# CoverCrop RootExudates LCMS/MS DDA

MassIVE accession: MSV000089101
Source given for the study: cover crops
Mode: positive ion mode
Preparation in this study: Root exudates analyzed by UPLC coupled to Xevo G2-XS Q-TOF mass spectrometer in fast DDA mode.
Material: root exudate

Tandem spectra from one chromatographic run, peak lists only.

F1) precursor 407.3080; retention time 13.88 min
**+++, > 20 %** 95.085; 109.101; 119.092; 163.155; 175.145; 179.185; 211.157; 261.263; 299.191; 309.159

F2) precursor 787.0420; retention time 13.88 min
**+++, > 20 %** 787.042
**+, ≤ 5 %** 217.195; 272.233; 407.247; 419.673; 601.429; 634.071; 653.577; 731.405; 752.557

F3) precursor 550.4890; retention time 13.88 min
**+++, > 20 %** 175.142; 239.129; 280.195; 345.072; 347.376; 393.237; 427.287; 441.335; 487.452; 505.406

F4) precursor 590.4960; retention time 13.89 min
**+++, > 20 %** 100.108; 123.045; 135.120; 140.146; 288.110; 424.370; 550.274; 558.269; 561.404; 573.533

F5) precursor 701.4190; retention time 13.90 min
**+++, > 20 %** 139.117; 163.121; 177.115; 249.162; 366.239; 539.851; 591.526; 599.345; 663.369; 699.290

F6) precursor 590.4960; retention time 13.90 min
**+++, > 20 %** 120.056; 148.113; 203.171; 208.165; 217.877; 223.217; 273.181; 384.232; 443.303; 579.167

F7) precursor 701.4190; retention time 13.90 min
**+++, > 20 %** 701.424
**++, 5–20 %** 117.022; 279.098; 374.270; 423.008; 497.164; 609.502; 648.778; 655.181; 674.454

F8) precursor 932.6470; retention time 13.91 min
**+++, > 20 %** 237.025; 415.039; 445.353; 545.347; 575.416; 741.797; 742.509; 791.808; 861.163; 897.336

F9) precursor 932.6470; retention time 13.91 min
**+++, > 20 %** 932.640
**++, 5–20 %** 232.167; 312.337; 394.792; 415.794; 570.195; 614.408; 714.230; 881.596; 885.508

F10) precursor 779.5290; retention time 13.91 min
**+++, > 20 %** 779.521
**++, 5–20 %** 333.216; 370.245; 536.423; 636.511; 770.692
**+, ≤ 5 %** 373.899; 421.317; 492.162; 523.423

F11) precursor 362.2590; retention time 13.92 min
**+++, > 20 %** 69.043; 105.072; 117.096; 121.111; 135.083; 247.154; 263.252; 287.131; 290.196; 349.182

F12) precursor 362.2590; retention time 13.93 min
**+++, > 20 %** 133.084; 151.118; 185.020; 222.124; 253.195; 260.160; 312.257; 333.144; 362.256

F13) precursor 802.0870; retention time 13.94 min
**+++, > 20 %** 108.086; 115.078; 157.128; 158.132; 195.143; 224.184; 233.171; 233.184; 563.419; 565.319

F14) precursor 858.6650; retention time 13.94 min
**+++, > 20 %** 295.228; 858.668
**++, 5–20 %** 125.097; 153.125; 171.137; 313.236; 545.790; 643.466; 816.068; 816.556

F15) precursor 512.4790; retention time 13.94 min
**+++, > 20 %** 133.088; 228.237; 266.288; 316.385; 494.506; 495.490
**++, 5–20 %** 183.182; 217.124; 257.245; 330.144

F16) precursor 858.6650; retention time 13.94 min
**+++, > 20 %** 313.238; 483.373; 858.672
**++, 5–20 %** 125.094; 125.101; 171.140; 295.224; 295.239; 341.270; 816.063

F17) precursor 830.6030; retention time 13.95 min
**+++, > 20 %** 125.101; 153.123; 171.139; 179.145; 295.225; 323.269; 355.062; 355.075; 465.369; 768.527

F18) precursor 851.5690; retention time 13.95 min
**+++, > 20 %** 851.576
**++, 5–20 %** 277.219; 466.990; 738.983; 807.520
**+, ≤ 5 %** 101.116; 118.094; 554.400; 718.495; 823.512

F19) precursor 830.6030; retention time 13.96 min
**+++, > 20 %** 97.063; 115.119; 153.130; 171.144; 313.240; 314.243; 314.257; 355.073; 466.375; 683.480

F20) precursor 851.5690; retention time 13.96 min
**+++, > 20 %** 851.564
**++, 5–20 %** 117.962; 509.396; 714.962; 810.058; 817.628
**+, ≤ 5 %** 614.442; 627.468; 746.972; 748.555

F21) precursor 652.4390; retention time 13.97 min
**+++, > 20 %** 159.125; 221.091; 245.071; 280.112; 287.191; 389.256; 499.188; 525.842; 529.054; 583.444

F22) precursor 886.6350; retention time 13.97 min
**+++, > 20 %** 124.088; 186.129; 222.099; 331.730; 346.229; 447.313; 470.835; 679.451; 747.000; 886.631

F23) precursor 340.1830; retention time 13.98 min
**+++, > 20 %** 103.045; 156.131; 179.163; 185.058; 195.102; 205.086; 212.145; 228.076; 245.099; 270.231

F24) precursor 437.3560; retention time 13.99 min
**+++, > 20 %** 83.088; 89.055; 123.122; 137.142; 180.186; 193.051; 229.165; 239.149; 357.142; 396.334

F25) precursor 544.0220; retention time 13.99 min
**+++, > 20 %** 100.080; 176.155; 217.189; 269.211; 351.724; 357.200; 369.254; 389.220; 409.771; 459.324

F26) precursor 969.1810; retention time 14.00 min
**+++, > 20 %** 969.175
**++, 5–20 %** 178.879; 281.189; 319.728; 413.014; 475.127; 645.516; 764.463; 794.457; 831.549

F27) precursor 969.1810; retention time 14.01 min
**+++, > 20 %** 256.199; 342.284; 630.942; 691.623; 703.135; 806.597; 815.576; 820.048; 915.796; 967.484

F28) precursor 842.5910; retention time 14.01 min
**+++, > 20 %** 117.088; 158.134; 176.141; 177.120; 389.281; 413.377; 419.225; 579.897; 679.471; 743.807

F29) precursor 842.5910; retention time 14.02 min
**+++, > 20 %** 117.095; 175.134; 186.128; 550.852; 668.441; 690.526; 773.661; 777.544; 780.588; 797.208

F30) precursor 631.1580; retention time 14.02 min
**+++, > 20 %** 97.067; 115.066; 125.082; 321.233; 350.216; 389.234; 390.269; 552.807; 583.387; 631.153

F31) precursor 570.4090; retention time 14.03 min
**+++, > 20 %** 133.089; 177.116; 207.011; 212.136; 364.319; 371.228; 529.437
**++, 5–20 %** 133.079; 196.998; 221.141

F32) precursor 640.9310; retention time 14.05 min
**+++, > 20 %** 203.151; 352.303; 387.774; 453.432; 540.658; 575.375; 605.520; 623.405; 625.456; 627.416

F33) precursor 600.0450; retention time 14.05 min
**+++, > 20 %** 133.085; 134.094; 345.248; 371.708; 399.319; 416.272; 554.322; 554.351; 582.571; 600.050

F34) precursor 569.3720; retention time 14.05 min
**+++, > 20 %** 89.062; 101.062; 133.085; 133.092; 177.111; 221.149; 333.233; 439.291; 467.811; 486.977

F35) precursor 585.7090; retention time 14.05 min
**+++, > 20 %** 133.089; 271.011; 283.256; 371.234; 427.725; 473.542; 503.966; 504.458; 546.292; 567.088

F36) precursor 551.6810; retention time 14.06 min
**+++, > 20 %** 77.042; 165.164; 238.077; 263.198; 295.273; 313.191; 314.273; 415.025; 495.265; 503.120

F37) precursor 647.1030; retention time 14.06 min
**+++, > 20 %** 128.120; 133.087; 145.102; 171.109; 175.136; 216.077; 401.255; 527.380; 540.247; 619.422

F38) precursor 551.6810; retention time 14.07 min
**+++, > 20 %** 125.134; 219.142; 227.207; 245.203; 279.983; 293.136; 298.342; 323.062; 328.131; 539.988

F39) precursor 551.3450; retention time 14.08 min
**+++, > 20 %** 95.083; 123.116; 239.242; 265.098; 265.279; 315.194; 451.675; 469.400; 487.499; 511.263

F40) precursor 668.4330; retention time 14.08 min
**+++, > 20 %** 83.086; 111.097; 188.106; 283.257; 286.140; 323.195; 355.066; 452.236; 628.633; 637.256

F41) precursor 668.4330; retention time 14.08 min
**+++, > 20 %** 301.161; 668.425
**++, 5–20 %** 81.029; 151.098; 311.286; 341.281; 354.875; 395.980; 397.218; 569.341

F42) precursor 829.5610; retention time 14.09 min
**+++, > 20 %** 829.569
**++, 5–20 %** 221.017
**+, ≤ 5 %** 117.089; 468.424; 513.324; 585.960; 654.161; 657.503; 722.338; 784.601

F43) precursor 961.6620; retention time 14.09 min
**+++, > 20 %** 359.315; 369.214; 423.191; 481.854; 537.621; 680.426; 874.535; 961.673

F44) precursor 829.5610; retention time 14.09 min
**+++, > 20 %** 829.556
**++, 5–20 %** 412.358
**+, ≤ 5 %** 81.028; 115.074; 115.084; 291.222; 402.875; 407.305; 670.487; 784.586

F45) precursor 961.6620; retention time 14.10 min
**+++, > 20 %** 961.661
**++, 5–20 %** 149.134; 305.249; 522.326; 586.342; 691.536; 835.603; 903.718; 918.635; 952.165

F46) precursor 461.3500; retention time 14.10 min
**+++, > 20 %** 107.084; 149.023; 215.176; 233.142; 371.366; 421.349
**++, 5–20 %** 85.103; 219.130; 225.127; 422.368

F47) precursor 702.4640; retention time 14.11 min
**+++, > 20 %** 133.091; 221.133; 325.229; 347.338; 394.386; 476.133; 563.387; 589.448; 675.494; 676.105

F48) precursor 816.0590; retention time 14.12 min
**+++, > 20 %** 816.062
**+, ≤ 5 %** 101.095; 161.137; 222.162; 479.254; 546.309; 637.335; 743.544; 753.463; 772.752

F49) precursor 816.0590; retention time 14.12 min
**+++, > 20 %** 816.059
**+, ≤ 5 %** 148.110; 186.115; 373.217; 559.266; 718.929; 742.577; 800.565

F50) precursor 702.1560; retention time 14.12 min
**+++, > 20 %** 137.107; 165.080; 591.509; 606.037; 611.548; 613.422; 639.442; 650.406; 665.656; 702.146

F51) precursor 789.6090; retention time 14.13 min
**+++, > 20 %** 133.087; 229.142; 287.198; 327.273; 332.205; 449.009; 562.684; 588.407; 699.523; 761.599

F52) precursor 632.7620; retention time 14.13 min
**+++, > 20 %** 117.084; 250.148; 255.155; 359.217; 386.723; 445.795; 487.819; 551.995; 615.144; 615.544

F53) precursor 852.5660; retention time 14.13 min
**+++, > 20 %** 115.080; 147.073; 175.128; 233.189; 291.213; 349.265; 446.128; 614.369; 830.212; 845.088

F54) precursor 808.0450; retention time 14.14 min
**+++, > 20 %** 808.045
**++, 5–20 %** 100.118; 101.095; 409.250; 447.253; 556.812; 590.943; 687.795; 749.401; 780.819

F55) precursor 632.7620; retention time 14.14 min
**+++, > 20 %** 313.288; 388.239; 417.266; 432.984; 489.810; 500.391; 550.973; 579.373; 593.337; 597.872

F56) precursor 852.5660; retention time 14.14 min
**+++, > 20 %** 852.578
**++, 5–20 %** 74.090; 117.090; 157.122; 275.228; 349.272; 484.280; 497.381; 505.094; 527.839

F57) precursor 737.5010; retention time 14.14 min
**+++, > 20 %** 605.420; 737.494
**++, 5–20 %** 284.180; 439.315; 497.964; 551.492; 563.399; 695.920; 699.494; 709.396

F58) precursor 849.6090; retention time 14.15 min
**+++, > 20 %** 371.116; 849.610
**++, 5–20 %** 281.062; 355.070; 371.098; 429.089; 445.125; 445.150
**+, ≤ 5 %** 430.168; 509.371

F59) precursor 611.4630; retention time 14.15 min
**+++, > 20 %** 90.964; 119.104; 125.062; 183.152; 215.052; 289.214; 481.935; 529.935; 559.239; 593.260

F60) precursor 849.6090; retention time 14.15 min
**+++, > 20 %** 355.075; 371.104; 849.609
**++, 5–20 %** 297.077; 355.059; 371.115; 429.091; 430.094; 445.117; 764.483

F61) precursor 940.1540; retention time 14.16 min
**+++, > 20 %** 940.144
**++, 5–20 %** 279.115; 342.017; 370.801; 779.287; 837.672; 845.750; 855.194; 855.225; 926.413

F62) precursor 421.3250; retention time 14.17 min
**+++, > 20 %** 93.066; 95.085; 107.970; 135.121; 227.024; 228.111; 295.204; 321.054; 341.294; 371.373

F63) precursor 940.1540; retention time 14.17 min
**+++, > 20 %** 940.147
**++, 5–20 %** 400.311; 415.308; 465.336; 585.594; 713.615; 856.232; 860.982; 883.029; 923.518

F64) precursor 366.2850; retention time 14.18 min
**+++, > 20 %** 100.114; 102.086; 135.097; 140.056; 177.038; 189.157; 211.096; 324.987; 326.351; 326.969

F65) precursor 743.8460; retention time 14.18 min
**+++, > 20 %** 244.167; 279.187; 363.172; 374.307; 380.748; 400.258; 425.361; 466.294; 468.319; 587.402

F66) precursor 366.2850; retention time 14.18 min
**+++, > 20 %** 117.074; 132.051; 181.087; 296.138; 308.237; 324.990; 326.010; 326.342; 326.967; 327.322

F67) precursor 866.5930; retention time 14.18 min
**+++, > 20 %** 866.599
**++, 5–20 %** 117.100; 166.126; 214.134; 485.451; 494.318; 552.451; 586.456; 671.966; 759.011

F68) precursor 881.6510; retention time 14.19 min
**+++, > 20 %** 881.655
**++, 5–20 %** 435.373
**+, ≤ 5 %** 125.108; 278.713; 388.192; 397.296; 600.494; 611.918; 633.287; 815.243

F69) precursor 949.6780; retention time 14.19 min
**+++, > 20 %** 949.673
**++, 5–20 %** 437.284; 514.432; 887.070; 935.647
**+, ≤ 5 %** 186.123; 495.335; 536.902; 542.323; 620.393

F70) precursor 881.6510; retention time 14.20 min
**+++, > 20 %** 881.653
**++, 5–20 %** 116.079
**+, ≤ 5 %** 225.153; 372.106; 446.126; 543.490; 580.592; 661.820; 698.116; 842.095

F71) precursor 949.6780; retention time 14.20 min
**+++, > 20 %** 100.109; 635.096; 668.432; 716.842; 756.746; 787.275; 863.639
**++, 5–20 %** 437.821; 828.569; 905.609

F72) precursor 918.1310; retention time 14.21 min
**+++, > 20 %** 74.098; 100.088; 208.135; 654.097; 835.983; 838.832; 858.217; 859.203

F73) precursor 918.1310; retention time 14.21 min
**+++, > 20 %** 608.415; 624.461; 656.439; 670.116; 684.138; 724.691; 727.145; 795.563; 831.355; 877.004

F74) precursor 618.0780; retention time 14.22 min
**+++, > 20 %** 114.097; 291.233; 299.097; 335.211; 361.173; 366.250; 391.687; 456.786; 527.500; 583.408

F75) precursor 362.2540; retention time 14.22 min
**+++, > 20 %** 67.054; 201.125; 205.110; 251.043; 251.053; 317.132; 322.064; 326.298; 335.178; 346.275

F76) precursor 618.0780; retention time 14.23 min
**+++, > 20 %** 156.919; 186.118; 241.197; 265.195; 386.292; 396.263; 467.311; 536.320; 554.304; 563.260

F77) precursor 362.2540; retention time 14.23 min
**+++, > 20 %** 137.044; 137.135; 163.050; 163.057; 190.083; 313.290; 345.170

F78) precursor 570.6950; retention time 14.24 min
**+++, > 20 %** 95.086; 100.113; 133.088; 326.945; 330.893; 374.773; 397.713; 445.339; 501.651; 565.654

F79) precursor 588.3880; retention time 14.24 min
**+++, > 20 %** 174.145; 187.114; 199.127; 218.188; 368.982; 380.257; 380.459; 466.942; 482.970; 588.380

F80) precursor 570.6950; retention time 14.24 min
**+++, > 20 %** 83.088; 133.086; 177.121; 185.006; 240.166; 293.218; 361.004; 366.037; 376.070; 516.513

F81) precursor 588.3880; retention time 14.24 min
**+++, > 20 %** 104.116; 189.167; 255.240; 322.200; 423.167; 428.097; 446.280; 553.421; 561.320; 583.893

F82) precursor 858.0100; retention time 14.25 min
**+++, > 20 %** 160.151; 243.157; 255.184; 326.321; 437.258; 441.301; 442.313; 695.589; 730.032; 730.615

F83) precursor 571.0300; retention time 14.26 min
**+++, > 20 %** 89.060; 133.090; 177.109; 178.118; 178.128; 229.124; 283.175; 335.073; 413.917; 558.973

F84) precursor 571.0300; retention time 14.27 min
**+++, > 20 %** 250.149; 287.238; 305.135; 357.719; 391.895; 449.271; 507.281; 560.647; 566.836; 567.040

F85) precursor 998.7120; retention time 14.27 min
**+++, > 20 %** 64.980; 223.060; 297.079; 355.066; 371.107; 668.481; 814.875; 837.085; 980.889; 996.105

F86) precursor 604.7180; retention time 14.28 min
**+++, > 20 %** 136.946; 175.118; 194.075; 319.127; 319.216; 456.254; 462.290; 559.366

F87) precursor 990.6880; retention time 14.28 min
**+++, > 20 %** 134.090; 424.272; 510.883; 639.455; 731.931; 732.549; 832.741; 838.649; 973.910; 985.877

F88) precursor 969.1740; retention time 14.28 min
**+++, > 20 %** 969.171
**++, 5–20 %** 289.199; 302.224; 379.296; 607.567; 629.499; 639.229; 670.971; 810.979; 837.791

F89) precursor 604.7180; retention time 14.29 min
**+++, > 20 %** 180.185; 302.283; 305.164; 310.863; 374.248; 449.251; 514.311; 548.864; 561.108; 586.563

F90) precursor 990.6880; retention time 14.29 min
**+++, > 20 %** 175.131; 263.179; 328.147; 329.200; 508.340; 718.490; 802.289; 874.065; 908.982

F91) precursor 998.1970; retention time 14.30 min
**+++, > 20 %** 998.187
**++, 5–20 %** 895.836
**+, ≤ 5 %** 99.085; 263.186; 355.067; 546.663; 735.528; 847.248; 956.611; 956.961

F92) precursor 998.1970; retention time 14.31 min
**+++, > 20 %** 998.190
**++, 5–20 %** 475.447
**+, ≤ 5 %** 578.713; 698.522; 755.944; 817.278; 954.654; 968.682; 969.147; 990.596

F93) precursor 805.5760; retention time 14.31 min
**+++, > 20 %** 685.020; 805.583
**++, 5–20 %** 336.325; 389.256; 587.014; 608.448; 633.480; 663.925; 684.013; 753.500

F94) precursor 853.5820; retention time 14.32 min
**+++, > 20 %** 139.171; 233.981; 484.293; 526.374; 669.449; 853.591
**++, 5–20 %** 143.972; 255.769; 372.112; 727.490

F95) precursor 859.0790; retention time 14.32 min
**+++, > 20 %** 186.129; 859.077
**++, 5–20 %** 135.090; 262.201; 270.209; 279.169; 347.223; 441.289; 706.835; 819.009

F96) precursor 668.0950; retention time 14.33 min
**+++, > 20 %** 668.105
**++, 5–20 %** 223.140; 364.229; 494.528; 534.382; 663.988
**+, ≤ 5 %** 161.078; 176.132; 563.377; 571.460

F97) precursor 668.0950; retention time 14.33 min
**+++, > 20 %** 108.084; 117.093; 185.117; 232.157; 270.705; 431.090; 434.149; 447.293; 481.394; 564.951

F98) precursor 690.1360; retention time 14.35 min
**+++, > 20 %** 99.123; 156.099; 351.265; 375.173; 379.232; 385.263; 392.314; 611.418; 612.601; 661.949

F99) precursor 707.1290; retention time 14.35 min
**+++, > 20 %** 461.225; 500.880; 502.352; 518.357; 601.673; 607.404; 650.448; 663.438; 663.456; 678.069

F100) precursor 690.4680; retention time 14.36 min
**+++, > 20 %** 115.078; 168.069; 273.186; 377.983; 379.250; 437.267; 449.296; 589.323; 608.441; 611.910
